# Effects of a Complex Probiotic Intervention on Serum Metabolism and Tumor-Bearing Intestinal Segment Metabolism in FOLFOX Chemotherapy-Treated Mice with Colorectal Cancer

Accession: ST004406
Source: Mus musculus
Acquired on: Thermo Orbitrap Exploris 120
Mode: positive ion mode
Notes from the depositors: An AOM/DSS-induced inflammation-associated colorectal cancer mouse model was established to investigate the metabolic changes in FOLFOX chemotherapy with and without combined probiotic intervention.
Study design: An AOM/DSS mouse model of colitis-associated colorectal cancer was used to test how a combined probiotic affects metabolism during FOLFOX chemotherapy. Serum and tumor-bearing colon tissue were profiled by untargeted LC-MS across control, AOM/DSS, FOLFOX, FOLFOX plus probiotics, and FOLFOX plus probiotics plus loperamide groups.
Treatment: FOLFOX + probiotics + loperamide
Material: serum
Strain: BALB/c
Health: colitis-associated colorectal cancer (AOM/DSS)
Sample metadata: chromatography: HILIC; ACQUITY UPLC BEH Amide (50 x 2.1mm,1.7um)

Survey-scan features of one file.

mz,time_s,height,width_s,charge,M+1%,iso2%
861.548,119,2.3e6,4,-,-,-
127.031,119,1.6e6,4,-,-,-
130.086,119,1.5e6,3,-,-,-
124.335,119,7.5e5,3,-,-,-
124.086,119,2.6e6,3,-,-,-
124.210,119,1.6e6,3,-,-,-
124.337,119,1.0e6,3,-,-,-
1002.659,120,3.2e6,3,-,-,-
442.351,120,3.1e6,5,1,37,-
577.516,120,2.6e6,2,-,-,-
1029.628,120,2.2e6,3,-,-,-
1001.652,120,2.0e6,3,-,-,-
594.306,120,1.5e6,4,-,-,-
504.306,121,2.4e6,4,-,-,-
554.391,121,2.1e6,5,-,-,-
762.979,121,1.9e6,3,-,-,-
987.640,121,9.9e5,3,-,-,-
750.405,121,1.5e6,3,-,-,-
516.305,121,1.4e6,2,-,-,-
995.608,121,1.1e6,2,-,-,-
888.566,121,6.8e5,3,1,45,-
370.259,121,6.0e5,3,-,-,-
492.309,122,3.1e6,3,-,-,-
931.578,122,2.8e6,2,-,-,-
500.276,122,2.4e6,3,-,-,-
516.249,122,1.6e6,3,1,23,-
582.320,122,1.4e6,3,1,48,-
574.315,122,1.3e6,3,1,30,-
812.544,122,7.3e5,4,-,-,-
138.043,122,6.8e5,3,-,-,-
731.605,122,6.8e5,4,1,41,-
527.381,122,5.4e5,3,-,-,-
784.583,122,5.0e5,6,-,-,-
377.146,122,4.6e5,2,-,-,-
78.175,122,1.8e5,4,-,-,-
722.373,123,3.1e6,3,1,36,-
480.344,123,2.8e6,3,1,26,-
575.124,123,2.5e6,4,-,-,-
504.343,123,2.4e6,3,1,26,-
540.366,123,1.9e6,3,1,26,-
559.151,123,1.9e6,5,1,30,-
760.583,123,1.7e6,7,1,42,13
490.291,123,1.5e6,3,-,-,-
86.096,123,1.5e6,3,-,-,-
170.117,123,1.4e6,3,-,-,-
436.282,123,1.4e6,3,-,-,-
806.569,123,1.3e6,9,1,58,23
576.330,123,1.1e6,3,-,-,-
782.570,123,1.0e6,7,1,48,-
506.264,123,9.9e5,3,-,-,-
313.273,123,9.3e5,3,-,-,-
508.411,123,7.8e5,3,-,-,-
122.071,123,7.4e5,26,-,-,-
138.055,123,6.8e5,3,-,-,-
466.293,123,6.6e5,3,-,-,-
834.601,123,5.0e5,8,1,60,-
342.336,123,4.2e5,7,-,-,-
929.555,123,3.4e5,3,-,-,-
490.327,123,2.9e5,3,-,-,-
701.558,123,2.8e5,5,-,-,-
300.216,123,2.7e5,3,-,-,-
114.091,123,2.5e5,33,-,-,-
577.127,123,2.3e5,3,-,-,-
598.319,123,2.3e5,3,-,-,-
135.003,123,2.2e5,8,-,-,-
834.526,123,1.5e5,3,-,-,-
650.898,123,1.3e5,7,-,-,-
673.410,123,1.2e5,6,-,-,-
248.168,123,3.0e6,3,-,-,-
492.249,123,2.1e6,3,-,-,-
174.103,123,2.1e6,7,1,11,-
786.600,123,1.8e6,7,1,61,-
558.319,123,1.4e6,3,1,26,-
584.370,123,1.2e6,3,1,35,-
231.141,123,9.3e5,3,-,-,-
466.328,123,9.3e5,3,-,-,-
452.277,123,7.9e5,3,-,-,-
188.128,123,6.4e5,3,-,-,-
538.386,123,5.9e5,4,-,-,-
171.149,123,5.5e5,35,-,-,-
310.201,123,4.3e5,4,-,-,-
514.229,123,4.2e5,3,-,-,-
88.076,123,3.8e5,33,-,-,-
811.668,123,3.8e5,3,-,-,-
498.257,123,3.5e5,3,-,-,-
210.110,123,3.3e5,3,-,-,-
86.060,123,2.2e5,7,-,-,-
524.319,123,2.1e5,3,-,-,-
602.347,123,1.5e5,3,-,-,-
382.147,123,1.3e5,4,-,-,-
288.217,124,2.5e6,3,1,17,-
275.142,124,2.0e6,2,-,-,-
358.259,124,8.4e5,4,-,-,-
583.255,124,8.0e5,7,1,39,-
100.039,124,7.9e5,15,-,-,-
102.128,124,7.3e5,5,-,-,-
479.230,124,6.2e5,5,1,30,-
920.587,124,5.7e5,2,-,-,-
85.076,124,5.2e5,16,-,-,-
452.313,124,5.1e5,3,-,-,-
658.287,124,4.1e5,3,-,-,-
588.365,124,3.7e5,3,-,-,-
909.545,124,3.6e5,6,1,53,-
926.522,124,3.5e5,3,-,-,-
149.023,124,3.5e5,34,-,-,-
927.532,124,3.3e5,3,-,-,-
566.323,124,3.3e5,4,-,-,-
211.039,124,3.2e5,6,-,-,-
785.514,124,2.8e5,3,-,-,-
130.159,124,2.5e5,23,-,-,-
219.077,124,2.4e5,21,-,-,-
402.321,124,2.3e5,3,-,-,-
570.458,124,1.9e5,16,-,-,-
603.300,124,1.9e5,4,-,-,-
188.082,124,1.7e5,33,-,-,-
102.055,124,1.7e5,28,-,-,-
188.023,124,1.5e5,5,-,-,-
381.253,124,1.4e5,3,-,-,-
392.021,124,1.2e5,4,-,-,-
313.052,124,1.1e5,3,-,-,-
128.143,124,1.1e5,8,-,-,-
169.076,125,7.1e5,17,-,-,-
462.335,125,4.3e5,3,-,-,-
203.082,125,3.9e5,9,-,-,-
622.291,125,3.0e5,3,-,-,-
672.409,125,2.8e5,7,-,-,-
128.071,125,2.3e5,33,-,-,-
650.395,125,2.2e5,6,-,-,-
159.076,125,2.2e5,8,-,-,-
195.061,125,1.5e5,3,-,-,-
145.076,125,1.4e5,27,-,-,-
170.012,125,1.4e5,5,-,-,-
125.107,125,9.3e4,31,-,-,-
133.080,125,8.6e4,33,-,-,-
240.102,125,2.2e6,5,1,18,-
440.314,125,1.8e6,3,1,22,-
538.351,125,5.0e5,5,1,38,-
694.422,125,3.3e5,9,-,-,-
116.071,125,2.5e5,33,-,-,-
158.129,125,2.2e5,33,-,-,-
410.291,125,2.0e5,4,-,-,-
228.196,125,1.8e5,21,-,-,-
513.339,125,1.7e5,3,-,-,-
162.066,125,1.6e5,19,-,-,-
385.342,125,1.5e5,3,-,-,-
92.037,125,1.4e5,33,-,-,-
137.107,125,1.2e5,21,-,-,-
187.071,125,8.5e4,30,-,-,-
375.098,125,7.8e4,8,-,-,-
88.051,125,7.6e4,29,-,-,-
118.032,126,1.1e6,15,-,-,-
114.066,126,6.0e5,34,-,-,-
297.144,126,5.5e5,3,-,-,-
552.403,126,4.7e5,3,1,31,-
274.274,126,4.5e5,34,-,-,-
97.076,126,3.7e5,33,-,-,-
84.044,126,3.4e5,28,-,-,-
716.436,126,3.0e5,8,-,-,-
332.218,126,3.0e5,3,-,-,-
104.071,126,2.3e5,32,-,-,-
189.113,126,1.5e5,5,-,-,-
132.077,126,1.3e5,18,-,-,-
352.151,126,1.3e5,4,-,-,-
556.443,126,7.8e4,8,-,-,-
644.495,126,6.9e4,11,-,-,-
145.097,126,6.8e4,17,-,-,-
135.044,126,6.7e4,18,-,-,-
147.055,126,6.7e4,29,-,-,-
246.197,126,6.3e4,17,-,-,-
534.319,127,7.7e5,3,1,27,-
319.127,127,5.0e5,4,-,-,-
582.318,127,4.1e5,3,-,-,-
128.082,127,3.7e5,32,-,-,-
169.061,127,3.2e5,33,-,-,-
177.066,127,2.7e5,30,-,-,-
598.291,127,2.4e5,3,-,-,-
171.092,127,2.3e5,19,-,-,-
140.118,127,2.3e5,33,-,-,-
99.055,127,2.3e5,31,-,-,-
738.950,127,1.9e5,11,2,45,-
151.062,127,1.4e5,32,-,-,-
552.329,127,1.4e5,3,-,-,-
356.243,127,1.0e5,3,-,-,-
90.055,127,9.7e4,31,-,-,-
354.337,127,6.3e4,14,-,-,-
125.071,127,1.4e6,33,-,-,-
562.350,127,9.5e5,3,1,27,9
279.134,127,8.4e5,3,-,-,-
524.278,127,6.2e5,3,-,-,-
439.365,127,5.1e5,3,-,-,-
286.201,127,4.3e5,5,1,19,-
335.101,127,3.1e5,3,-,-,-
130.065,127,2.8e5,18,-,-,-
101.071,127,2.2e5,33,-,-,-
161.071,127,1.5e5,12,-,-,-
121.065,127,1.1e5,4,-,-,-
106.040,127,9.4e4,20,-,-,-
186.066,127,9.2e4,31,-,-,-
85.029,127,8.4e4,17,-,-,-
276.090,127,8.2e4,5,-,-,-
